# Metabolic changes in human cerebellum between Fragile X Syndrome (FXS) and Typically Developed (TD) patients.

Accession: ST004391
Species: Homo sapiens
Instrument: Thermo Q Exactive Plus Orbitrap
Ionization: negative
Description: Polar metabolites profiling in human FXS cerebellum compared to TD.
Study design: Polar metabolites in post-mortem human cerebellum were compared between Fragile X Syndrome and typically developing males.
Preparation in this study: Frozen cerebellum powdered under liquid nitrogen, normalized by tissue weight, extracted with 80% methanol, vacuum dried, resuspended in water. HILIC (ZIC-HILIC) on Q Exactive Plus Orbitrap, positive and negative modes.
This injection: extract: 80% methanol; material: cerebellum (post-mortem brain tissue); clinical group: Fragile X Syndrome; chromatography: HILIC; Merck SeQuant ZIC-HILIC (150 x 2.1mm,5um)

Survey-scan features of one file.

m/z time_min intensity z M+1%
228.089 0.11 3.5e4 - -
242.105 0.11 2.9e4 - -
255.100 0.11 2.7e4 - -
239.105 0.11 2.4e4 - -
112.984 0.14 1.3e5 - -
94.992 0.16 2.4e4 - -
124.051 0.28 9.3e4 - -
149.046 0.28 3.7e4 - -
187.061 0.28 3.1e4 - -
166.061 0.28 2.9e4 - -
127.050 0.28 2.9e4 - -
225.089 0.28 2.8e4 - -
184.062 0.28 2.6e4 - -
216.089 0.28 2.6e4 - -
228.089 0.28 2.5e4 - -
189.077 0.33 4.8e4 - -
121.028 0.36 1.8e5 - -
91.021 0.36 1.8e5 - -
156.066 0.36 2.3e4 - -
94.029 0.38 2.4e4 - -
134.894 0.41 1.7e5 - -
153.991 0.41 2.2e4 - -
145.051 0.43 2.0e5 - -
186.078 0.43 8.8e4 - -
130.040 0.43 8.1e4 - -
118.040 0.43 7.6e4 - -
175.062 0.43 6.3e4 - -
122.035 0.43 6.2e4 - -
162.066 0.43 5.3e4 - -
144.056 0.43 3.8e4 - -
210.078 0.43 3.2e4 - -
201.077 0.43 2.7e4 - -
225.089 0.43 2.6e4 - -
165.077 0.45 2.7e4 - -
168.102 0.48 2.3e4 - -
156.066 0.50 2.4e4 - -
91.021 0.53 1.8e5 - -
150.066 0.55 6.6e4 - -
131.035 0.55 4.1e4 - -
151.039 0.55 3.1e4 - -
